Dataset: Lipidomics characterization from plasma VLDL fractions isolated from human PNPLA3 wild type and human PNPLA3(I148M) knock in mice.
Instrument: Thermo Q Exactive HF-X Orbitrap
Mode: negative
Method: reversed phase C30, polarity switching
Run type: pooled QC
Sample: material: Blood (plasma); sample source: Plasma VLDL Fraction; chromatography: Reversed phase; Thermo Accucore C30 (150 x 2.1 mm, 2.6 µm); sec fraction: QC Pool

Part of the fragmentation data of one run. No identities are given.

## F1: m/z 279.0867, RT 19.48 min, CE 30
mass/charge|rel_int
123.8478|22
128.0092|999
215.1147|70
232.9244|71
235.2980|20
243.1097|51
250.1164|22

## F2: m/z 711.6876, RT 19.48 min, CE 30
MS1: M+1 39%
mass/charge|rel_int
91.0209|99
111.8978|86
210.9927|192
211.0044|999
649.2449|122
656.7825|109

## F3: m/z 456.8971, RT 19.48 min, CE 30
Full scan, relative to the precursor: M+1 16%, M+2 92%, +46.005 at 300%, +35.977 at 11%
mass/charge|rel_int
91.9865|294
93.0166|327
100.8959|305
102.9020|267
116.1147|288
120.9735|273
125.0523|266
210.9888|999
211.0075|427
408.3548|276

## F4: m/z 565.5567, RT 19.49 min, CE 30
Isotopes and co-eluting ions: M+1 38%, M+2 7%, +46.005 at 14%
mass/charge|rel_int
59.0127|999
75.9919|80
87.9838|61
91.0210|161
201.2143|69
232.7931|66
481.4096|111
535.5477|389
565.5563|868

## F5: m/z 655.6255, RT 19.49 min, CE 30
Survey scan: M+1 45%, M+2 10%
mass/charge|rel_int
57.0801|576
91.0210|999
164.1500|596
261.1335|579
281.2032|645
603.9941|725

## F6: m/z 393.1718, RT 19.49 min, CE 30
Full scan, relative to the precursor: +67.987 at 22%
mass/charge|rel_int
84.0271|49
111.0012|55
125.1564|55
256.9094|58
273.3044|66
287.9507|58
314.8375|63
325.1843|999

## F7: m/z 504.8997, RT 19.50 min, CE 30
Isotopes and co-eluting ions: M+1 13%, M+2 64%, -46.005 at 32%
mass/charge|rel_int
59.0730|142
97.1293|138
112.9848|188
117.9325|168
212.8544|999
235.9234|164
238.8842|145
307.0605|149
385.2432|145
440.0610|139

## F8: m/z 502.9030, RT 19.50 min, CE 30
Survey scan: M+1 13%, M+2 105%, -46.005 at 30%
mass/charge|rel_int
84.9635|799
103.0624|819
145.0930|899
181.2172|852
185.8121|930
209.1648|929
401.2299|999
498.8563|971

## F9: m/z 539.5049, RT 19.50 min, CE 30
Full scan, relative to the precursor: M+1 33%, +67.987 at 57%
mass/charge|rel_int
59.0127|226
63.9805|147
72.9921|196
75.0077|152
91.0210|516
144.1559|166
148.0719|117
239.2111|131
523.4548|365
539.5031|999

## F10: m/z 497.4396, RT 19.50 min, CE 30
mass/charge|rel_int
59.0128|124
91.0210|527
143.9988|102
157.0167|93
210.7531|116
352.2975|88
432.7711|99
481.4091|999

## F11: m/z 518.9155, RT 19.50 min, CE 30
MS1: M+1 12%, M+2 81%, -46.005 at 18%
mass/charge|rel_int
144.0803|873
213.2411|936
388.3551|999
425.2152|945

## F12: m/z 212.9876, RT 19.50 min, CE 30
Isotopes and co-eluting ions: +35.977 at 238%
mass/charge|rel_int
93.0335|25
112.9845|28
118.9231|56
128.0092|999
152.9852|39
166.9929|21
168.9887|111
169.1227|25
210.9250|144
210.9375|32

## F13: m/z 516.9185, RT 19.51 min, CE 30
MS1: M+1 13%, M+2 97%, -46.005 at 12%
mass/charge|rel_int
53.0565|936
75.8856|834
81.8808|922
88.1196|798
95.0737|999
95.0773|986
123.9805|922
155.9514|949
159.8712|823

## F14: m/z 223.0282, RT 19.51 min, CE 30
mass/charge|rel_int
77.0420|15
155.0010|22
223.0281|999

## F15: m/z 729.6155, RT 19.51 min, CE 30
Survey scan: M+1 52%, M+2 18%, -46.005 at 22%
mass/charge|rel_int
210.8555|783
224.8605|837
240.9578|722
277.8257|950
303.6982|818
318.0394|774
366.0641|883
608.1060|917
683.6100|999

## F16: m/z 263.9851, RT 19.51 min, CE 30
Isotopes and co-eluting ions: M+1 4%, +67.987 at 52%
mass/charge|rel_int
61.9872|55
128.0092|999
195.9844|28

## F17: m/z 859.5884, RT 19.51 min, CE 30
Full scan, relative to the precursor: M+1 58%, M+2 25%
mass/charge|rel_int
100.9326|600
115.9197|999
158.9745|749
340.9200|55
392.4762|56
427.0749|55
549.8312|69
733.0146|56
759.4257|58
778.6423|61

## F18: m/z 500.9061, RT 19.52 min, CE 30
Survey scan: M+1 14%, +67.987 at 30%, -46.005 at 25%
mass/charge|rel_int
52.9604|853
93.0166|999
96.0398|693
162.2059|919
162.2133|862
263.0809|797
405.2934|849
423.2157|866

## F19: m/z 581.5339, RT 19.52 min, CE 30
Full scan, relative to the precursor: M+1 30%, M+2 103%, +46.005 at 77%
mass/charge|rel_int
56.9792|97
59.0127|189
91.0211|999
317.9004|115
335.4132|98
438.0414|88
495.9271|94
502.0813|123
565.5024|535
572.9668|122

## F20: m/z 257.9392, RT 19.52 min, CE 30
mass/charge|rel_int
61.9875|12
64.9588|11
66.0769|14
128.0092|200
129.9129|11
163.0021|12
171.9554|33
257.9390|999

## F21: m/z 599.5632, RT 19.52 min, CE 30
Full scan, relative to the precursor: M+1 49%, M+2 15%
mass/charge|rel_int
54.0550|94
61.9760|107
91.0210|112
148.1684|108
210.9191|999
210.9313|275
212.1288|108
255.9978|109
366.3482|121

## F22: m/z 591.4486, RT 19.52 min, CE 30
mass/charge|rel_int
91.8971|493
160.8248|476
330.2227|493
370.8808|540
418.1079|480
523.5085|999

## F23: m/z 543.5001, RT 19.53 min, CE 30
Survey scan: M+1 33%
mass/charge|rel_int
56.9072|894
80.9971|989
225.2493|937
264.3156|869
304.0250|916
452.2277|999

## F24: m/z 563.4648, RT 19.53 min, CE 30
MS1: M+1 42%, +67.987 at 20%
mass/charge|rel_int
59.0127|185
75.0476|133
212.9854|999
288.8258|124
495.4788|452

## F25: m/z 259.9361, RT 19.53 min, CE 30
mass/charge|rel_int
61.9873|36
68.0977|36
160.0360|46
259.9361|999

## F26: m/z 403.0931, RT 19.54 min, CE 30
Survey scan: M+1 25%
mass/charge|rel_int
50.0767|151
100.9325|493
115.9197|999
145.9731|146
158.9746|518
188.0468|160
262.2990|161
282.3427|177

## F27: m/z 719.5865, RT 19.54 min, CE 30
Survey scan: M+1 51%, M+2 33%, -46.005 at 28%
mass/charge|rel_int
59.0127|669
61.9873|999
91.0209|608
98.0708|528
414.2012|579
427.3676|497
547.3376|544
600.6617|691
681.5749|536
713.8893|512

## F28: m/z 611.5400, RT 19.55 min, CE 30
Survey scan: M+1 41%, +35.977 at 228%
mass/charge|rel_int
91.0210|752
92.0251|270
93.0167|999
291.7644|250
303.0913|245
446.0848|241
519.5156|487
583.2319|242
595.5434|313

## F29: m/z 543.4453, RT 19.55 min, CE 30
mass/charge|rel_int
65.0738|118
159.1703|132
209.2440|123
210.8842|445
210.8970|999
220.0125|137
334.2706|123
438.2018|138
463.1691|125
527.4502|156

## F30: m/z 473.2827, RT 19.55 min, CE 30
mass/charge|rel_int
58.9481|48
176.9572|44
210.8598|56
210.8788|194
210.8970|71
278.1410|39
300.2643|41
314.6577|42
459.3133|44
473.2829|999

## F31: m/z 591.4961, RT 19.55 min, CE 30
mass/charge|rel_int
51.0310|310
52.9731|327
59.0127|388
61.9431|395
327.3370|374
471.3305|413
523.5106|999
532.2751|397

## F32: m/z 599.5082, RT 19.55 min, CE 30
mass/charge|rel_int
69.0854|730
91.0209|999
119.8417|813
142.9093|739
159.9512|694
161.9890|870
244.2888|719
378.7032|837

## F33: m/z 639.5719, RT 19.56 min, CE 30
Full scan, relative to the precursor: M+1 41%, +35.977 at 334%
mass/charge|rel_int
83.0024|260
91.0209|769
93.0165|999
100.9256|263
122.9546|243
306.7196|268
330.7423|239

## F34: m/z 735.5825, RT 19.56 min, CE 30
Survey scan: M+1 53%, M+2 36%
mass/charge|rel_int
57.0778|672
72.9922|846
97.9120|739
154.9471|946
283.0432|713
293.8205|729
315.0544|766
395.8558|999
436.4032|730
691.7598|729

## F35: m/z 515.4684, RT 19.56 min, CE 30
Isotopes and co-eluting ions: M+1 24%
mass/charge|rel_int
70.0414|853
170.1383|855
183.9292|852
463.1793|863
483.6677|931
511.1580|999

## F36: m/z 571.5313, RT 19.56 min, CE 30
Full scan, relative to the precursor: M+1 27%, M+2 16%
mass/charge|rel_int
73.9958|762
90.0133|735
188.9555|825
204.9625|894
296.7037|764
318.2190|999
345.3253|759
362.7549|827
444.6908|814

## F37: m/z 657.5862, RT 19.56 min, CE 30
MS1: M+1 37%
mass/charge|rel_int
91.0208|999
128.0094|845
213.0106|900
233.7908|842
508.8504|806
535.2647|779
580.3865|822
591.4012|844
606.8275|884
634.3647|853

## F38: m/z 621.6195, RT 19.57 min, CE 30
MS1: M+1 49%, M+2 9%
mass/charge|rel_int
59.0127|999
91.0209|172
164.8969|64
182.8001|67
212.2515|121
212.2635|434
293.2536|68
463.8012|67
591.6084|298
621.6215|573

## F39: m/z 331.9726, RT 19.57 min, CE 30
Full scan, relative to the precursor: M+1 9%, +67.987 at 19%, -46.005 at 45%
mass/charge|rel_int
106.9855|82
112.9850|67
128.0092|999
171.0354|57
195.9855|65
195.9963|103
202.9165|55
217.9792|414
265.9936|55
306.7396|66

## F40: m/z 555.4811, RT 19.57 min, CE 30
mass/charge|rel_int
83.0000|99
91.0210|575
91.9649|98
93.0167|999
151.8267|86
211.1047|113
220.0192|93
283.9379|89
463.4512|479
535.4903|254

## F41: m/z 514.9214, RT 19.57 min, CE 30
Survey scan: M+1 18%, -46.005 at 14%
mass/charge|rel_int
174.9555|947
181.1575|615
181.1791|604
183.8856|608
256.9706|598
259.7082|563
289.1153|685
311.1680|999
392.0240|626

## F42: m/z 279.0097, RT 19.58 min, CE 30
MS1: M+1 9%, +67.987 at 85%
mass/charge|rel_int
51.0176|20
110.0791|21
128.0092|999
215.1148|64
232.9248|87
243.1100|47

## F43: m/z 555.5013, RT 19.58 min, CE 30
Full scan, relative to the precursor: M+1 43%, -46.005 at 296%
mass/charge|rel_int
86.8662|44
91.0210|338
93.0167|449
119.8623|52
186.0244|48
463.4524|195
513.4464|47
535.4905|128
555.4974|999

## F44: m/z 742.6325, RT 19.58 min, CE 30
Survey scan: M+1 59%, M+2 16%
mass/charge|rel_int
61.9872|999
93.9845|41
146.1363|50
210.2661|734
263.2013|46
299.3004|46
316.1365|45
351.0450|57
460.9461|41

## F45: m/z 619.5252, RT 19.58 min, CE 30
mass/charge|rel_int
150.9879|321
159.1367|228
164.0826|215
208.0185|241
210.2240|256
210.2429|650
210.2623|999
478.3828|221
527.1889|258
551.5401|371

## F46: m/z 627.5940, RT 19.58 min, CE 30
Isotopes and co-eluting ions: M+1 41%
mass/charge|rel_int
62.8922|810
84.9056|857
254.0132|792
493.1289|999

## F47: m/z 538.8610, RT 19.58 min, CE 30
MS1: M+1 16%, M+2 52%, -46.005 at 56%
mass/charge|rel_int
59.0127|576
65.0881|103
91.0209|136
210.8230|166
210.8324|999
210.8459|238
259.7465|112
508.5188|167
521.2126|105
537.2975|111

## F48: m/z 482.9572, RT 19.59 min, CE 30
mass/charge|rel_int
59.0128|999
91.0209|665
209.9613|323
220.0040|332
237.7780|294
260.8911|280
355.7190|285
362.4288|322
437.4660|287
467.3941|361

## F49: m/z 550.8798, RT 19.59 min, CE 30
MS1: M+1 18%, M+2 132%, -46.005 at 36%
mass/charge|rel_int
59.0128|999
91.0208|399
140.0610|377
146.0188|407
225.0657|370
426.7112|387
446.3080|423
482.4649|639
521.5289|447
538.5660|383

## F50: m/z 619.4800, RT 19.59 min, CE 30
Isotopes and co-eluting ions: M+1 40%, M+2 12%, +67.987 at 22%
mass/charge|rel_int
59.0205|530
61.9872|712
68.9619|477
130.0182|583
184.0384|685
490.9147|547
505.2950|560
551.5406|999

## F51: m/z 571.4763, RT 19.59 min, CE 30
mass/charge|rel_int
91.0210|999
100.0619|618
154.1676|667
184.1745|653
225.0359|717
336.0262|691
338.1057|662
486.7321|791
517.8976|727
564.6483|797

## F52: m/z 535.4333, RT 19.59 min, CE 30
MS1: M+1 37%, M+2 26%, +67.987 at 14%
mass/charge|rel_int
53.9194|373
59.0128|729
88.8753|335
89.9076|373
299.1278|349
335.8350|362
381.6704|360
456.8399|406
467.4464|999

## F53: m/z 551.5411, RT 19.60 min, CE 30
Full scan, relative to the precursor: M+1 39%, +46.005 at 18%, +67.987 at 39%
mass/charge|rel_int
59.0127|548
71.0462|73
97.9123|61
123.8385|62
174.1757|60
483.4413|146
487.0393|80
507.5124|99
521.5302|225
551.5408|999

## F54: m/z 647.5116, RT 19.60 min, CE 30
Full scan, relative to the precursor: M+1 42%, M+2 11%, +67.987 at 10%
mass/charge|rel_int
61.9873|166
128.0091|122
150.9882|333
194.9647|141
212.1522|160
212.1639|999
212.1741|219
342.3296|133
579.5696|241
611.0128|126

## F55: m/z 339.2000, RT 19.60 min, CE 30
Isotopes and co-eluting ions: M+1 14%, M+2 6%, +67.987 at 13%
mass/charge|rel_int
72.0844|20
128.0092|41
313.0072|18
339.1998|999

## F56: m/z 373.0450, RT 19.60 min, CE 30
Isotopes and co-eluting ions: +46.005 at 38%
mass/charge|rel_int
65.9686|93
70.9161|116
133.1755|96
135.0212|122
159.7979|111
191.0758|101
225.0078|270
271.2759|105
357.0145|999

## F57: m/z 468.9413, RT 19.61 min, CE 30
mass/charge|rel_int
59.0128|206
82.9114|85
112.9845|83
137.1819|78
210.8952|999
216.8674|96
252.1243|79
345.0827|86
424.4241|137
453.3773|111

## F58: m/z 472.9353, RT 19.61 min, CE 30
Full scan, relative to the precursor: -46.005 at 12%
mass/charge|rel_int
93.0165|96
98.8773|94
104.8889|81
156.9817|86
167.8179|91
211.0101|999
436.0566|99
439.7311|109

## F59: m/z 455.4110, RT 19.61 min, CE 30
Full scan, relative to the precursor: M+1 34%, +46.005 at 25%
mass/charge|rel_int
59.0127|108
72.9920|77
78.8751|54
91.0208|116
103.8740|56
169.8287|58
210.2458|999
234.0816|54
447.4117|59
455.4107|959

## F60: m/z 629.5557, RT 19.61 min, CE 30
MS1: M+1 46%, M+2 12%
mass/charge|rel_int
202.1678|80
210.9369|999
269.0237|77
367.3292|92
399.3125|86
436.7704|91
508.7147|81
604.1492|87

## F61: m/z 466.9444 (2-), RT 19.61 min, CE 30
mass/charge|rel_int
87.0441|261
186.6777|115
210.9207|424
210.9256|437
210.9440|166
214.5879|271
214.5994|306
332.1263|128
423.4209|999
437.4381|703

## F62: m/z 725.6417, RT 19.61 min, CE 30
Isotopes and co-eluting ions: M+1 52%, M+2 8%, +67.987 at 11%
mass/charge|rel_int
167.9801|863
207.8375|881
240.9933|878
268.1733|859
276.8580|811
299.8365|999
308.7306|992
465.6902|989
541.9650|997
612.5416|813

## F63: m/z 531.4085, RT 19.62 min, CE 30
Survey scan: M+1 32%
mass/charge|rel_int
54.9947|217
57.8743|162
65.8583|182
93.4343|181
179.1825|162
186.4662|186
212.5257|379
212.5379|999
302.6044|402
304.6065|172

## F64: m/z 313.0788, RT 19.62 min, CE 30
mass/charge|rel_int
59.0127|152
69.0561|66
74.9898|95
76.9583|70
91.0210|999
210.8008|725
210.8129|161
236.8439|74
237.8299|78

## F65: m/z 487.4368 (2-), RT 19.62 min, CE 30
mass/charge|rel_int
136.8928|290
149.7596|283
210.7861|999
210.8049|539
214.5832|596
214.5938|762
256.8167|294
302.6016|501
456.6878|300
616.8727|316

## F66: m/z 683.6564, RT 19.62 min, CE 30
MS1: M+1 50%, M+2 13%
mass/charge|rel_int
91.0212|999
115.0177|848
129.0525|877
153.0675|858
224.7977|887
238.8560|810
586.7495|829
640.2992|858

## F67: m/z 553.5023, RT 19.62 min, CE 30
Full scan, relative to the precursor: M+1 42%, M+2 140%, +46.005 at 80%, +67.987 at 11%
mass/charge|rel_int
59.0127|220
85.9287|84
91.0210|999
125.8835|83
285.2028|84
393.9868|84
461.4725|143
537.4708|752

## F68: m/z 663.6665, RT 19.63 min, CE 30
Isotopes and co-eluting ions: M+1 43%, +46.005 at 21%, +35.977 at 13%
mass/charge|rel_int
50.8972|155
59.0127|999
61.9872|254
87.0435|189
99.1092|182
129.9735|168
283.1866|169
633.6558|320
663.6650|742

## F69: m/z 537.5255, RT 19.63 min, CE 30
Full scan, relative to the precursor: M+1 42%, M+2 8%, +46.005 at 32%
mass/charge|rel_int
59.0127|913
91.0210|65
191.2142|63
317.0795|56
391.2615|65
421.9200|59
503.7015|56
507.5145|300
516.5544|65
537.5250|999

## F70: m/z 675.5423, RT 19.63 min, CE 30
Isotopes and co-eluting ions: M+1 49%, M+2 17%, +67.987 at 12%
mass/charge|rel_int
53.9070|272
59.0128|283
61.9872|275
70.0176|275
119.1583|266
150.9880|999
260.2747|262
381.6793|286
607.6057|330
628.2330|276

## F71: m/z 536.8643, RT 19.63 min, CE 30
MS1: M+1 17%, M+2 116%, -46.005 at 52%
mass/charge|rel_int
56.0358|152
56.9005|160
59.0128|999
83.0922|150
110.0942|148
207.1943|152
468.4504|207
499.3183|174
507.5129|541

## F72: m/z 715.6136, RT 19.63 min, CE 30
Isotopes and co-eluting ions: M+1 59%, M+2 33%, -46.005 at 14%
mass/charge|rel_int
112.9844|977
163.1131|570
169.8311|616
176.8876|671
200.7659|695
219.0436|566
241.8637|674
289.3137|739
700.7031|999

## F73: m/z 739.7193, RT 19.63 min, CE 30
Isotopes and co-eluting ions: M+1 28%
mass/charge|rel_int
59.0203|640
60.9918|583
61.9873|999
125.9183|677
149.8537|612
300.2129|675

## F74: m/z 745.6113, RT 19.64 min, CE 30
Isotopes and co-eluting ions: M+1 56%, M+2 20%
mass/charge|rel_int
57.9941|359
61.9872|971
63.0895|374
104.1054|369
122.0057|375
211.1028|401
248.8322|339
349.9698|366
698.7447|375
699.6061|999

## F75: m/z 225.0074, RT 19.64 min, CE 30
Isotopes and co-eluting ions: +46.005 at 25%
mass/charge|rel_int
115.9078|25
184.1519|24
208.9760|154
225.0073|999

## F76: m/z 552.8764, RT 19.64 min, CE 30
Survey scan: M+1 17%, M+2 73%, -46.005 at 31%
mass/charge|rel_int
57.9483|219
59.0127|999
72.0307|256
91.0209|972
262.2815|224
264.7213|257
489.3762|301
508.5197|308
522.5325|256
537.4701|468

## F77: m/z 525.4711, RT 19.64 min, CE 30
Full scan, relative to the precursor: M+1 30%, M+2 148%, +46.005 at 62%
mass/charge|rel_int
59.0127|98
84.0176|67
91.0210|806
93.0003|84
102.0941|81
151.0845|64
261.8373|63
388.1771|67
433.4394|78
509.4391|999

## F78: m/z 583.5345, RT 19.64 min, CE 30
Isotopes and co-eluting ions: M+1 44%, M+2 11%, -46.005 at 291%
mass/charge|rel_int
91.0209|267
93.0165|393
242.9629|62
311.1687|60
360.6696|56
491.4836|128
500.0606|56
563.5221|109
570.4290|58
583.5289|999

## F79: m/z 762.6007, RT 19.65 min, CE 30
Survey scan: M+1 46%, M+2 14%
mass/charge|rel_int
61.9872|999

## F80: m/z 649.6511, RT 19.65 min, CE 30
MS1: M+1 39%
mass/charge|rel_int
59.0127|999
61.9873|133
91.0209|247
251.9511|104
266.7104|98
460.4702|113
586.8646|100
590.6758|100
619.6388|159
649.6506|376

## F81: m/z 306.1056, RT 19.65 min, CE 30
mass/charge|rel_int
54.9398|51
61.9872|999
102.9558|123
180.9833|61
181.0828|73
278.2438|63

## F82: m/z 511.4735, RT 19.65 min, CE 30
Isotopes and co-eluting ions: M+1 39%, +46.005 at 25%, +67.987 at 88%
mass/charge|rel_int
59.0128|177
75.0077|164
91.0211|446
146.1495|104
233.1958|107
336.9551|112
450.5384|99
473.3116|99
495.4232|299
511.4714|999

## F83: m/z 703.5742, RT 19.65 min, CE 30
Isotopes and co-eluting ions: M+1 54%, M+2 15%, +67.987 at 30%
mass/charge|rel_int
59.0128|155
61.9871|183
132.1049|167
150.9878|391
166.0394|155
190.1702|148
212.7565|999
212.7676|206
251.0495|166
279.9953|138

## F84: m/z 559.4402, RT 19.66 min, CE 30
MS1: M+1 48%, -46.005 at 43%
mass/charge|rel_int
51.9259|758
57.9680|999
220.2129|825
248.1758|786
255.0092|779
339.0714|786

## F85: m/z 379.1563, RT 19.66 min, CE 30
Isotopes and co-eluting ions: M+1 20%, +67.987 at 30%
mass/charge|rel_int
168.1558|49
174.9553|434
260.8634|48
311.1685|999

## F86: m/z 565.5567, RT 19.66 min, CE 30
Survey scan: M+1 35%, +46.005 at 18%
mass/charge|rel_int
59.0127|969
91.0209|181
91.9570|80
199.2110|76
202.9523|76
481.4073|92
519.5524|85
535.5473|540
551.6650|90
565.5563|999

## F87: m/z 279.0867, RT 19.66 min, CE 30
mass/charge|rel_int
57.0655|20
128.0092|999
215.1147|66
232.9249|77
236.9153|20
243.1102|54

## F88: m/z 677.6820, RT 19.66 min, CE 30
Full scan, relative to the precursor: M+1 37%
mass/charge|rel_int
59.0127|999
61.9871|257
80.9397|135
91.0209|217
176.9745|161
462.4064|165
567.7925|214
677.6812|543

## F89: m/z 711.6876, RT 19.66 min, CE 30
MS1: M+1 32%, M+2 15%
mass/charge|rel_int
50.9403|607
61.9873|724
91.0208|999
145.9550|599
161.8833|673
186.1371|679
213.8822|836
340.4130|692
708.0005|877

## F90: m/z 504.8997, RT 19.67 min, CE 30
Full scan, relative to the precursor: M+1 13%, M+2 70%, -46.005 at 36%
mass/charge|rel_int
62.8997|125
78.9674|116
170.0058|122
212.8532|999
306.1180|162
418.0522|121
454.4137|134
480.7963|128

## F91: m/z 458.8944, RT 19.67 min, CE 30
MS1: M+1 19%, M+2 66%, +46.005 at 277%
mass/charge|rel_int
50.9383|82
75.9996|76
200.0908|77
210.2431|999
210.2560|321
296.1612|84
344.8741|102
408.8836|82
449.9853|90
457.1110|83

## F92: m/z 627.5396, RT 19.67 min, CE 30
mass/charge|rel_int
65.9775|158
76.9476|181
133.0067|160
200.8065|170
210.2219|495
210.2412|999
210.2601|240
292.2822|153
426.9283|155
490.2821|220

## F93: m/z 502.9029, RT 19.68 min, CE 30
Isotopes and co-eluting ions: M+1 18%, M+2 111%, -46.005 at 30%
mass/charge|rel_int
57.9948|660
78.8942|673
152.1359|865
256.2490|712
266.9136|761
317.2266|767
350.2645|856
383.0509|999
500.6004|854

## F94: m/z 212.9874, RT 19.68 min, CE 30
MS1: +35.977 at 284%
mass/charge|rel_int
61.9872|24
112.9846|22
118.9233|45
128.0092|999
145.0861|23
152.9852|31
166.9930|26
168.9886|80

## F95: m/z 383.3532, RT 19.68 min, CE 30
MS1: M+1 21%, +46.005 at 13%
mass/charge|rel_int
51.9324|100
59.0127|426
62.9568|113
78.9139|103
153.9581|100
210.8007|999
210.8127|389
270.0619|104
325.1843|267
383.3521|915

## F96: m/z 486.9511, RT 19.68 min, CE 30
mass/charge|rel_int
87.8785|746
92.0046|890
183.2003|721
194.1301|837
402.7566|912
402.7877|999

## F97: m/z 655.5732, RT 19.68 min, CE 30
mass/charge|rel_int
61.0431|522
87.9723|565
91.0211|999
117.8997|527
233.0157|559
319.0260|539
335.2641|549
427.0380|573
473.2455|574
545.8486|568

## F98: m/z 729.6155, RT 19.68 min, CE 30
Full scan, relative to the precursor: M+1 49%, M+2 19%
mass/charge|rel_int
55.9827|703
96.9858|759
112.0993|865
168.1521|821
479.1940|942
507.2439|855
520.7801|877
683.6104|999

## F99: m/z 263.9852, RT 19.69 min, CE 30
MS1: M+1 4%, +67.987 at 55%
mass/charge|rel_int
61.9872|58
128.0092|999
195.9971|24

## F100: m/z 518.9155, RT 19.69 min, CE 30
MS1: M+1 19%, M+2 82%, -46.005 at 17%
mass/charge|rel_int
53.0538|756
54.0452|707
61.9048|743
82.0446|725
87.0225|963
101.8849|784
105.9678|843
128.1520|683
280.8369|776
456.8257|999
